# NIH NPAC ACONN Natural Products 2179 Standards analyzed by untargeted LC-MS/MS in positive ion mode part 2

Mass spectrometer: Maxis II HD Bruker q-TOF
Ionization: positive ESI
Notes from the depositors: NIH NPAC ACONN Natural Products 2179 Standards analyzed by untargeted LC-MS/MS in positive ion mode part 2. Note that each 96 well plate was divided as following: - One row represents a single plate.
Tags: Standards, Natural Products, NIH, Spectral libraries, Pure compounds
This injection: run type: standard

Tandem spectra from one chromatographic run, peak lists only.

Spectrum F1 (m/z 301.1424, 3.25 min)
84.015 8
84.957 5
88.932 9
93.068 6
100.935 5
109.101 6
116.011 12
121.985 5
130.045 8
137.011 22
137.943 5
155.025 6
156.005 7
161.958 9
162.973 12
168.007 39
168.147 8
179.956 6
180.985 7
186.016 7
187.155 7
194.933 5
199.980 7
223.945 10
225.013 7
286.047 33
287.049 5
301.142 100

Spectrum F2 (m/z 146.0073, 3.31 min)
70.956 13
71.928 11
72.933 27
77.986 27
86.000 26
86.990 48
87.100 17
87.907 16
87.994 24
90.947 32
95.010 100
96.000 50
97.003 19
100.945 9
104.016 24
106.904 10
106.980 10
108.963 28
116.006 14
116.908 10
117.973 23
118.926 16
120.919 11
120.940 10
125.012 19
134.921 11
135.922 21

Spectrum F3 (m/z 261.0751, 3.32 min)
79.018 98
83.047 28
86.004 40
95.009 84
95.052 25
100.986 29
116.008 98
118.020 25
125.006 29
134.033 37
134.982 100
143.040 26
146.036 27
146.958 25
152.992 37
153.996 29
155.052 60
156.966 32
158.076 29
164.036 34
165.024 25
168.059 23
183.108 24
183.147 26
192.961 37
193.071 27
203.179 23
212.995 29

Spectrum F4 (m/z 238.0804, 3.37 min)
79.018 23
105.033 12
105.068 10
106.947 12
107.085 17
108.083 20
117.070 26
119.088 13
129.068 12
131.083 12
134.981 39
143.088 29
144.018 12
145.104 24
152.945 11
152.992 38
156.033 13
158.152 15
161.136 11
167.078 17
171.003 18
171.096 11
178.079 11
178.948 15
184.066 76
190.063 12
192.964 26
199.072 100

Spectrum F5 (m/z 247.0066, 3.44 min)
90.896 7
105.017 6
105.916 7
108.909 10
109.979 9
117.025 8
124.090 7
125.000 6
126.924 20
129.068 6
140.997 14
142.030 9
143.012 53
143.085 6
143.982 52
148.092 8
153.896 35
159.007 90
168.919 38
168.993 34
170.970 6
171.904 46
172.030 10
180.043 8
186.929 100
187.003 64
189.916 25
204.938 13

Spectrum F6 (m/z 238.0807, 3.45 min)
70.980 36
88.989 14
105.042 12
105.071 22
128.061 26
129.067 21
131.084 24
134.979 42
142.075 23
143.087 40
152.992 84
155.060 10
155.085 11
156.092 18
157.102 32
158.107 14
159.118 17
160.067 26
169.069 13
170.108 11
171.000 15
183.121 15
185.134 100
190.068 34
199.075 32
208.080 31
213.129 16
215.061 10

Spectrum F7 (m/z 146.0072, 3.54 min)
70.958 27
72.935 16
86.003 99
86.992 97
87.062 33
87.103 19
90.950 27
95.009 100
104.012 87
105.008 9
106.923 25
108.960 32
114.946 32
114.988 23
115.991 28
116.006 43
118.920 38
119.086 23
120.940 23
134.923 76
135.919 22
136.934 27

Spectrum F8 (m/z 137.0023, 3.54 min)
71.006 3
76.998 8
77.952 4
77.985 16
85.966 3
86.003 35
86.992 77
87.998 8
89.999 8
92.868 3
95.009 100
95.047 4
95.999 62
97.002 8
98.984 6
100.000 3
102.951 5
103.969 4
104.013 57
105.008 7
116.006 15
118.945 2
120.966 7

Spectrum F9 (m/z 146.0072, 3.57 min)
76.991 41
77.944 20
77.988 27
79.020 19
86.000 44
86.993 54
87.989 20
88.968 25
90.948 49
92.925 15
95.008 100
95.997 24
97.006 40
100.943 29
104.015 46
106.926 22
108.961 14
116.006 84
116.920 17
117.940 15
134.922 19
135.925 17

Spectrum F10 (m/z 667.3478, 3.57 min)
285.145 11
345.167 48
346.172 7
363.110 2
363.178 100
364.183 20
365.187 2

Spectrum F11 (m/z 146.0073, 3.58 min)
69.986 10
70.957 16
71.928 10
72.928 8
72.955 8
73.944 8
76.998 10
77.988 16
80.010 8
86.003 14
86.994 37
87.925 7
88.901 8
88.968 19
90.935 7
95.011 100
95.055 7
95.114 13
95.999 35
97.003 22
100.943 17
104.014 52
108.964 8
114.957 8
116.008 6
125.011 10
130.074 14
134.915 10

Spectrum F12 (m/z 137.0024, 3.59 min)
74.011 4
77.935 4
77.987 27
78.973 4
79.021 4
81.882 5
86.001 32
86.992 62
87.930 8
87.990 5
89.998 4
95.009 100
96.000 82
97.019 4
100.000 4
102.115 3
103.982 3
104.014 46
108.011 4
111.007 6
115.135 2
116.008 15
117.999 3
118.949 6
120.962 2
125.011 16

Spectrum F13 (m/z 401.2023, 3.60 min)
79.020 92
85.064 10
91.050 15
117.072 15
119.084 15
129.068 29
134.981 12
142.076 13
143.089 24
146.049 11
151.078 12
155.084 14
159.117 22
167.986 11
169.105 12
171.117 12
185.132 100
186.132 17
213.053 11
213.129 27
228.277 15
245.155 49
246.163 13
265.244 11
293.162 24
323.157 21
325.138 25
330.092 11

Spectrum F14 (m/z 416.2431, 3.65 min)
91.053 20
105.069 39
107.002 21
119.086 63
131.086 36
133.101 15
145.104 55
159.082 21
159.119 21
161.130 32
187.150 54
197.135 27
215.142 43
266.144 78
275.149 73
284.156 47
285.141 18
285.164 17
289.111 26
293.159 31
305.142 14
307.120 15
321.137 40
325.133 100
326.140 16
335.151 16
339.150 70
416.241 69

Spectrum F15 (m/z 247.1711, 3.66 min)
79.054 27
81.068 28
90.902 24
91.054 97
95.051 17
95.086 37
105.045 46
105.069 74
108.916 17
115.053 22
116.061 21
117.071 31
119.087 38
129.069 26
131.087 60
143.011 21
143.088 27
145.102 69
153.894 27
159.010 19
159.117 38
161.134 40
168.918 28
171.903 33
186.927 50
186.999 22
187.149 100
215.144 28

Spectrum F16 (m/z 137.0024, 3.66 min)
76.997 11
77.989 14
86.005 49
86.057 4
86.924 5
86.950 5
86.992 78
87.996 11
95.009 100
95.037 7
95.998 69
97.003 9
99.005 5
102.956 8
104.013 53
105.939 3
107.990 4
108.010 4
116.007 13
125.013 5

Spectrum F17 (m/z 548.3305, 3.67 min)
137.017 12
138.033 14
147.083 13
162.134 12
183.116 14
187.151 37
197.011 12
197.135 14
203.178 16
215.141 15
247.168 12
252.116 15
266.146 20
267.154 13
284.153 19
285.164 18
287.096 16
287.158 12
289.108 12
293.148 13
300.100 18
303.159 12
307.110 12
325.134 55
340.170 19
416.245 100
416.753 68
417.188 14

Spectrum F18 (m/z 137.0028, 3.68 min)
69.983 5
70.911 3
74.009 4
76.998 5
77.987 51
78.984 5
86.003 14
86.993 100
87.927 5
87.999 9
95.009 89
95.069 3
95.954 4
95.999 92
100.942 3
102.009 5
104.013 87
105.047 4
108.011 10
125.015 6

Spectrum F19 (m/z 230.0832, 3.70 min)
70.978 25
74.931 92
81.069 14
91.051 25
105.070 100
117.059 23
128.062 25
131.083 23
134.979 86
135.981 23
137.927 19
141.070 31
143.084 39
145.102 21
147.025 16
152.946 29
152.992 36
153.069 18
155.895 17
167.006 47
170.078 36
170.957 35
171.002 49
182.075 17
185.016 36
188.965 51
191.075 55
200.083 32

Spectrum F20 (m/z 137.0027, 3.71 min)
74.012 10
76.998 8
77.987 37
79.020 11
86.005 45
86.992 75
87.928 26
87.995 20
95.010 100
95.039 4
95.054 7
95.900 6
95.998 77
97.071 7
97.922 4
99.902 5
99.996 3
104.014 61
105.012 7
116.005 11
118.948 3
120.959 10

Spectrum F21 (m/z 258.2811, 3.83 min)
71.950 7
101.951 100
104.013 6
119.938 7
119.961 67
120.954 6
122.945 8
134.958 6
135.958 22
137.969 17
139.955 10
145.099 10
152.951 10
155.981 20
158.926 5
164.878 4
170.970 11
172.990 8
173.988 6
179.965 15
197.976 38
199.026 7
200.951 9
215.981 33
217.073 10
240.262 6
252.954 6
258.278 30

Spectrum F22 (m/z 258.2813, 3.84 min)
71.953 10
72.934 7
79.019 7
95.084 6
101.949 100
119.962 61
131.086 7
134.956 8
137.944 6
137.972 23
139.925 4
140.953 6
152.978 7
154.969 6
155.983 42
162.945 5
171.115 5
173.994 5
179.961 23
197.963 11
197.978 11
198.917 8
201.903 5
210.983 5
215.985 34
232.012 5
240.263 5
258.282 10

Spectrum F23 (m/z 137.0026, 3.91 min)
76.997 5
77.987 20
78.987 8
86.003 25
86.071 5
86.870 6
86.942 6
86.993 82
87.992 7
93.121 3
95.009 25
95.999 100
97.003 8
97.993 6
99.008 5
104.015 65
110.000 4
116.996 5
118.000 6
134.017 4

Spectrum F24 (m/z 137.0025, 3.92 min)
74.012 14
76.995 5
77.987 47
79.868 2
82.951 7
86.002 22
86.993 100
87.019 9
87.997 5
88.099 6
95.008 74
95.998 85
96.899 2
99.998 5
100.982 7
102.953 8
103.009 4
104.014 41
107.005 7
108.017 8
109.987 4
116.006 24
118.999 6

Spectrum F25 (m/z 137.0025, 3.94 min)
70.981 5
71.011 7
74.013 5
74.973 7
77.987 25
80.988 5
86.003 50
86.992 87
87.995 14
95.008 100
95.132 3
96.000 85
97.001 17
100.937 4
104.016 56
118.950 4
125.011 6

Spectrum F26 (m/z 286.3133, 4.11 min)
82.073 14
85.099 6
119.088 13
126.016 8
132.950 7
139.040 9
154.990 5
160.037 8
170.914 8
180.021 7
185.018 6
203.941 10
227.181 8
230.069 9
286.312 100

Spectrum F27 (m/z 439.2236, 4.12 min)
81.066 5
91.055 3
105.041 2
105.068 4
119.084 4
121.100 2
131.088 2
133.102 2
135.082 5
142.085 2
143.110 4
144.059 2
149.034 11
155.054 4
158.114 2
159.083 2
161.130 2
187.152 6
195.043 3
197.135 3
205.015 3
215.147 3
218.035 2
240.205 3
299.061 2
357.229 2
395.194 14
439.222 100

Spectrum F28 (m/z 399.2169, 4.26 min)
79.046 3
91.056 7
93.068 3
95.086 8
105.069 13
119.046 3
130.091 3
131.087 5
132.090 3
133.067 6
133.101 3
134.104 3
145.104 11
147.114 4
153.054 32
154.059 18
159.076 3
159.118 9
161.130 7
169.100 3
187.147 9
197.132 3
215.143 10
216.153 3
244.850 2
269.152 46
270.156 6
399.214 100

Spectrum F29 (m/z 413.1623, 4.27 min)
133.067 3
186.016 2
272.063 3
300.062 27
301.068 2
315.086 100
316.088 12

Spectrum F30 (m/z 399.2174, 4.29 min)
79.052 6
91.965 8
95.083 19
109.066 11
115.053 6
119.086 7
122.103 9
131.051 15
131.081 15
134.110 11
145.102 19
146.105 10
153.053 37
155.063 6
155.995 10
159.117 17
161.131 18
169.102 6
171.115 9
178.987 10
185.131 6
186.051 10
263.068 11
269.149 31
299.843 7
322.341 6
352.877 9
399.214 100

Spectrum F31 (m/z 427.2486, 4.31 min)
105.047 1
105.070 1
107.085 1
117.072 3
128.062 1
139.992 1
146.105 1
150.896 1
152.072 1
157.105 1
161.133 3
163.074 5
163.118 1
167.112 1
169.099 1
181.085 7
187.145 2
215.141 1
269.150 1
270.158 1
287.162 3
300.917 1
324.337 1
338.034 1
357.225 2
383.262 2
398.088 1
427.246 100

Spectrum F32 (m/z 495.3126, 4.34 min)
81.065 17
91.053 28
95.084 82
107.085 18
131.045 18
131.085 18
143.087 55
145.067 21
151.078 46
151.115 19
157.105 18
163.074 22
171.114 18
173.132 20
185.137 58
186.135 27
215.143 96
216.143 20
233.156 30
239.148 22
240.231 73
241.233 19
245.151 100
246.159 26
273.147 19
399.263 20
400.438 23
495.306 100

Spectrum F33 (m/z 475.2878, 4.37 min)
95.085 19
105.070 17
133.102 27
145.101 9
149.133 15
155.088 10
159.117 9
161.133 14
173.132 21
185.132 9
195.115 18
199.115 15
219.117 10
221.134 10
241.122 18
253.124 11
255.139 44
264.118 12
267.141 17
277.123 10
279.139 72
280.142 17
281.156 11
301.144 92
302.146 13
415.264 100
416.268 19
475.286 38

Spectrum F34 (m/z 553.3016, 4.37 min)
93.067 16
119.091 15
133.102 37
143.088 14
147.117 13
157.102 21
159.119 13
161.136 12
169.105 14
173.134 18
185.135 12
209.133 17
231.120 10
255.136 52
271.144 11
281.145 10
301.143 82
302.141 14
319.158 25
369.255 31
397.253 16
399.266 17
415.266 100
416.272 29
429.275 10
457.284 13
475.283 98
476.280 23

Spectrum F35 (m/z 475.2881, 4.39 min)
105.070 64
107.085 17
123.118 14
131.086 20
133.102 49
147.116 15
149.131 25
153.130 22
159.121 20
161.135 17
173.127 23
197.133 22
199.118 25
209.133 19
215.075 13
223.110 15
241.125 19
253.119 15
255.140 50
264.114 21
267.139 32
279.136 63
280.138 39
301.146 100
306.160 15
369.259 17
415.261 99
416.271 28

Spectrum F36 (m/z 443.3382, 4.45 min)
93.069 1
105.070 1
108.087 1
109.100 1
120.963 1
133.102 1
135.092 1
169.818 1
175.153 1
238.300 1
242.193 1
259.006 1
294.057 1
297.755 2
343.002 1
359.025 1
360.118 1
362.127 1
365.147 1
365.192 1
377.136 1
382.907 1
407.077 1
411.262 1
425.115 1
437.187 1
441.286 2
443.336 100

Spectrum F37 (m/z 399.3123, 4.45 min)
96.008 1
98.022 2
109.100 1
133.965 3
151.079 2
158.044 2
159.115 1
167.071 1
176.057 1
179.143 1
194.900 1
195.036 1
210.154 1
215.166 1
234.158 1
239.051 1
239.194 1
256.151 1
265.140 1
268.221 1
330.884 1
339.346 2
353.985 1
359.253 1
382.402 1
383.411 1
389.241 2
399.308 100

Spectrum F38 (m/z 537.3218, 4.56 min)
75.037 3
79.021 9
81.018 3
175.150 3
187.148 5
191.179 6
203.183 13
207.176 3
209.095 3
220.108 3
235.106 6
255.139 11
273.147 25
275.153 4
282.264 3
282.282 4
283.283 3
287.127 5
287.162 96
288.169 18
291.152 3
293.182 3
301.128 3
367.194 4
439.354 8
501.271 3
505.342 3
537.320 100

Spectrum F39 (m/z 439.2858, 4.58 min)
81.070 1
93.070 1
95.085 2
105.069 1
107.084 2
109.102 1
119.087 4
121.102 4
133.101 3
135.116 3
147.115 4
149.133 1
159.118 1
161.131 1
163.150 2
175.149 2
187.150 1
189.165 7
191.180 7
192.186 1
201.166 1
203.181 12
204.182 1
205.195 2
215.178 1
249.182 2
393.349 1
439.283 100

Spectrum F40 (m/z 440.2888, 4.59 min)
95.088 9
109.104 4
111.122 3
119.088 9
121.100 5
123.117 8
133.101 10
135.112 4
143.092 2
145.098 2
147.116 5
149.133 5
153.092 4
175.148 4
176.149 3
177.163 4
189.164 10
191.180 13
201.161 3
203.179 14
205.199 3
206.200 4
215.180 4
248.182 3
282.880 3
287.165 4
288.164 2
440.287 100

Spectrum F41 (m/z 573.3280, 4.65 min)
79.019 11
81.069 11
119.082 13
123.116 12
159.078 11
161.132 17
175.077 29
175.113 8
179.146 23
185.136 15
197.138 10
209.132 9
211.147 22
213.085 8
225.128 10
249.160 9
253.120 10
255.138 9
285.146 13
301.141 8
317.167 19
356.244 8
371.271 12
400.288 11
417.279 66
495.267 8
495.309 100
496.310 35

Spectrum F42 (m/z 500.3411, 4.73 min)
93.069 19
95.086 28
105.071 27
107.085 27
108.083 20
117.070 13
119.086 21
121.101 15
131.085 21
133.100 25
134.096 15
146.108 15
147.118 64
148.118 33
161.126 14
163.115 17
165.128 16
166.125 14
180.142 19
187.148 38
192.142 33
204.175 20
222.183 23
223.169 26
232.170 63
250.181 100
464.318 22
500.339 23

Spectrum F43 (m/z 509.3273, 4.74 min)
81.028 1
95.087 1
99.051 1
107.087 1
143.084 1
147.108 1
155.090 1
161.135 1
163.077 1
177.088 1
197.138 1
204.111 1
205.122 1
215.146 1
244.970 1
245.153 3
246.158 1
247.157 1
263.123 2
263.158 1
269.149 1
271.267 1
279.242 1
287.166 1
371.820 1
492.514 1
507.408 1
509.325 100

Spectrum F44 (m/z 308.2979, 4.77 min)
72.043 37
95.085 17
100.073 6
101.079 15
114.091 7
119.088 6
123.117 9
128.110 8
142.125 14
151.112 6
156.145 11
165.167 6
169.090 4
182.157 10
198.187 5
210.986 4
217.156 4
218.878 7
224.205 10
225.188 8
226.214 10
229.002 5
230.870 4
239.216 7
240.235 5
255.142 4
290.278 4
308.295 100

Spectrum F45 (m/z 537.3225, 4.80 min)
255.136 12
273.147 10
282.287 3
287.120 3
287.162 100
288.165 11
291.154 2
303.160 3
305.168 3
497.275 2
537.320 25

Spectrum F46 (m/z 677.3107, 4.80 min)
105.061 2
107.088 3
183.118 1
198.874 2
220.957 1
223.170 1
283.091 10
284.101 3
305.167 2
329.189 1
373.214 2
387.230 2
395.163 2
395.187 2
396.195 2
412.234 3
417.210 10
418.198 2
431.148 29
432.149 7
459.294 2
473.251 1
509.363 1
535.285 1
538.059 2
602.149 2
642.187 3
677.311 100

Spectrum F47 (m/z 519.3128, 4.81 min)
95.089 1
105.069 1
109.103 1
121.099 1
131.085 2
145.107 2
146.067 1
157.092 1
161.135 2
162.095 1
166.994 1
167.057 1
187.149 1
188.149 1
191.109 1
220.181 1
239.138 1
255.135 9
257.158 1
263.155 1
269.152 3
271.167 1
273.145 9
274.150 1
287.163 2
299.062 1
517.082 1
519.309 100

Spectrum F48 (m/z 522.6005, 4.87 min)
71.085 1
85.103 1
259.180 1
270.320 2
276.162 1
287.163 1
303.160 1
359.917 1
396.376 1
463.129 1
505.342 1
509.344 1
522.600 100

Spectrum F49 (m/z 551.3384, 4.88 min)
92.947 1
93.072 2
105.036 1
105.071 2
109.101 1
121.098 2
126.034 2
165.055 2
177.088 2
189.089 1
202.063 2
251.052 10
255.135 9
258.209 3
263.881 2
270.318 2
286.755 2
287.163 49
288.170 6
289.171 2
298.342 1
300.075 1
301.180 3
305.171 2
379.227 1
382.305 2
497.491 2
551.336 100

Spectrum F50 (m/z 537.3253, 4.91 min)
105.040 2
121.064 4
171.016 3
179.958 2
188.113 2
213.076 6
220.101 2
250.148 2
254.160 2
273.161 2
275.154 4
282.278 23
285.151 3
287.163 8
288.147 2
293.181 2
299.306 5
300.310 3
303.152 3
318.929 2
319.160 2
328.168 2
367.265 2
400.403 2
492.561 3
497.307 2
521.337 4
537.324 100

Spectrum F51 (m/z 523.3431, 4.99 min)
259.167 5
260.175 1
275.161 1
287.164 3
319.151 1
523.341 100
